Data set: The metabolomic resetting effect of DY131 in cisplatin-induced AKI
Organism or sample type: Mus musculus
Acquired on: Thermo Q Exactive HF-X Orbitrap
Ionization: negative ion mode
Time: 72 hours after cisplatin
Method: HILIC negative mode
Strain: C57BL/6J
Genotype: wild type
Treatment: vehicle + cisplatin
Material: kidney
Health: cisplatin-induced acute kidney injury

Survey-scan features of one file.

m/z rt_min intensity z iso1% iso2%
184.985 8.03 2.3e5 - - -
438.019 8.03 1.9e5 - - -
242.990 8.03 1.8e5 - - -
360.035 8.03 1.7e5 - - -
264.942 8.03 1.4e5 - - -
384.034 8.03 8.6e4 - - -
125.034 8.03 3.2e4 - - -
322.957 8.05 1.3e5 - - -
153.006 8.05 4.9e4 - - -
222.014 8.05 3.4e4 - - -
173.081 8.05 3.1e4 - - -
164.034 8.05 2.3e4 - - -
237.988 8.07 2.2e5 - - -
292.947 8.07 9.4e4 - - -
325.082 8.07 6.6e4 - - -
80.962 8.07 2.7e4 - - -
254.900 8.08 1.9e5 - - -
224.980 8.08 9.9e4 - - -
244.969 8.08 7.5e4 - - -
214.941 8.08 7.2e4 - - -
370.924 8.08 6.5e4 - - -
268.970 8.08 4.0e4 - - -
217.988 8.08 3.0e4 - - -
269.212 8.08 2.5e4 - - -
227.004 8.08 1.9e4 - - -
232.952 8.10 1.6e5 - - -
442.016 8.10 3.5e4 - - -
219.977 8.10 2.7e4 - - -
357.947 8.10 2.2e4 - - -
233.956 8.11 1.3e5 - - -
303.130 8.11 7.5e4 - - -
211.001 8.11 7.3e4 - - -
312.919 8.11 6.4e4 - - -
337.055 8.11 4.9e4 - - -
259.970 8.11 4.5e4 - - -
288.120 8.11 4.2e4 - - -
176.034 8.11 2.9e4 - - -
168.102 8.11 2.9e4 - - -
85.003 8.13 5.2e4 - - -
95.951 8.13 5.1e4 - - -
644.145 8.13 4.6e4 - - -
310.042 8.13 4.3e4 - - -
318.094 8.13 2.3e4 - - -
266.053 8.14 6.0e4 - - -
295.227 8.14 1.6e4 - - -
290.099 8.16 1.2e5 - - -
324.973 8.16 3.0e4 - - -
263.967 8.16 2.7e4 - - -
92.024 8.16 2.3e4 - - -
462.065 8.18 2.0e5 - - -
289.139 8.18 1.9e5 - - -
577.009 8.18 1.2e5 - - -
158.992 8.18 1.1e5 - - -
314.905 8.18 4.0e4 - - -
336.887 8.18 1.6e4 - - -
306.962 8.19 9.4e4 - - -
337.007 8.19 4.0e4 - - -
212.979 8.19 3.7e4 - - -
323.028 8.19 1.5e4 - - -
350.951 8.21 1.8e5 - - -
403.147 8.21 7.8e4 - - -
402.995 8.21 4.5e4 - - -
334.879 8.21 2.9e4 - - -
441.031 8.22 1.6e5 - - -
218.946 8.22 1.6e5 - - -
423.022 8.22 6.7e4 - - -
236.902 8.22 4.8e4 - - -
439.017 8.22 4.6e4 - - -
114.018 8.22 4.5e4 - - -
233.154 8.22 2.0e4 - - -
368.059 8.24 1.0e5 - - -
258.001 8.24 3.8e4 - - -
640.139 8.24 2.2e4 - - -
293.978 8.24 1.5e4 - - -
398.052 8.25 6.4e4 - - -
380.014 8.25 4.4e4 - - -
396.993 8.27 5.0e4 - - -
427.539 8.27 2.9e4 - - -
274.140 8.27 2.3e4 - - -
199.169 8.27 1.6e4 - - -
280.035 8.28 1.5e5 - - -
425.079 8.28 1.4e5 - - -
400.028 8.28 1.3e5 - - -
475.060 8.28 4.4e4 - - -
415.989 8.28 2.4e4 - - -
253.217 8.28 1.9e4 - - -
309.856 8.28 1.7e4 - - -
122.984 8.30 8.0e4 - - -
102.055 8.30 3.5e4 - - -
192.022 8.30 3.4e4 - - -
240.975 8.31 4.3e4 - - -
361.019 8.31 3.6e4 - - -
195.050 8.31 2.8e4 - - -
108.044 8.31 1.3e4 - - -
259.022 8.33 8.5e4 - - -
189.003 8.33 6.7e4 - - -
114.055 8.33 3.9e4 - - -
160.060 8.33 1.7e4 - - -
394.977 8.35 1.1e5 - - -
159.065 8.35 2.5e4 - - -
312.855 8.35 2.2e4 - - -
227.201 8.35 1.5e4 - - -
86.024 8.35 1.4e4 - - -
312.171 8.35 1.3e4 - - -
217.943 8.36 8.4e4 - - -
460.049 8.36 4.3e4 - - -
376.030 8.38 2.9e5 1 16 -
406.542 8.39 6.4e4 - - -
387.117 8.39 2.5e4 - - -
164.034 8.39 2.0e4 - - -
273.001 8.41 2.3e5 - - -
320.062 8.41 4.0e4 - - -
454.076 8.41 3.7e4 - - -
102.018 8.41 3.2e4 - - -
177.039 8.41 2.0e4 - - -
314.880 8.42 2.1e4 - - -
264.951 8.44 4.5e4 - - -
158.909 8.44 2.1e4 - - -
547.998 8.45 7.4e4 - - -
576.027 8.45 5.0e4 - - -
273.496 8.45 3.6e4 - - -
398.013 8.45 3.4e4 - - -
525.095 8.45 2.5e4 - - -
226.995 8.45 2.4e4 - - -
123.055 8.45 2.2e4 - - -
442.051 8.45 1.8e4 - - -
259.022 8.47 1.7e5 - - -
408.957 8.47 8.2e4 - - -
239.077 8.47 2.7e4 - - -
269.212 8.47 1.7e4 - - -
202.025 8.47 1.4e4 - - -
246.949 8.47 1.1e4 - - -
312.918 8.49 6.9e4 - - -
190.017 8.50 1.2e4 - - -
353.002 8.52 1.5e5 - - -
258.985 8.52 1.3e5 - - -
114.018 8.52 5.5e4 - - -
274.140 8.52 2.4e4 - - -
253.217 8.52 1.4e4 - - -
377.014 8.53 9.2e4 - - -
241.059 8.55 4.4e4 - - -
93.033 8.55 1.5e4 - - -
462.066 8.56 6.6e4 - - -
230.529 8.56 6.4e4 - - -
334.879 8.56 3.2e4 - - -
311.856 8.56 1.1e4 - - -
476.044 8.58 9.9e4 - - -
563.993 8.60 5.4e4 - - -
455.996 8.60 2.3e4 - - -
392.072 8.61 6.8e4 - - -
400.028 8.61 5.5e4 - - -
164.071 8.61 1.3e4 - - -
325.992 8.63 3.1e4 - - -
132.029 8.63 2.4e4 - - -
186.964 8.66 8.9e4 - - -
86.023 8.66 1.6e4 - - -
276.895 8.66 1.2e4 - - -
454.837 8.71 1.1e4 - - -
429.018 8.72 3.5e4 - - -
169.086 8.72 1.4e4 - - -
295.227 8.74 1.2e4 - - -
196.894 8.76 1.5e5 - - -
236.902 8.76 6.1e4 - - -
218.006 8.76 2.3e4 - - -
123.055 8.76 2.2e4 - - -
197.894 8.76 1.9e4 - - -
186.112 8.76 1.7e4 - - -
254.913 8.77 1.3e5 - - -
314.880 8.77 4.4e4 - - -
374.846 8.77 1.4e4 - - -
233.154 8.79 2.0e4 - - -
228.920 8.80 1.3e5 - - -
270.938 8.80 4.8e4 - - -
104.042 8.80 1.8e4 - - -
290.946 8.80 1.8e4 - - -
108.044 8.80 1.6e4 - - -
296.869 8.80 1.5e4 - - -
173.103 8.82 2.8e5 - - -
430.002 8.82 1.2e5 - - -
287.953 8.82 7.8e4 - - -
210.972 8.82 5.0e4 - - -
274.872 8.82 4.9e4 - - -
336.887 8.82 2.8e4 - - -
269.942 8.82 1.7e4 - - -
326.187 8.82 1.2e4 - - -
85.028 8.84 4.4e4 - - -
75.007 8.85 1.2e5 - - -
176.034 8.85 2.1e4 - - -
356.861 8.85 1.9e4 - - -
209.975 8.85 1.9e4 - - -
127.896 8.85 1.7e4 - - -
366.926 8.87 4.8e4 - - -
348.902 8.87 1.5e4 - - -
79.956 8.87 1.4e4 - - -
330.996 8.88 5.7e4 - - -
365.930 8.88 1.6e4 - - -
288.949 8.90 2.7e5 - - -
289.949 8.90 3.3e4 - - -
239.077 8.90 2.3e4 - - -
308.854 8.90 1.6e4 - - -
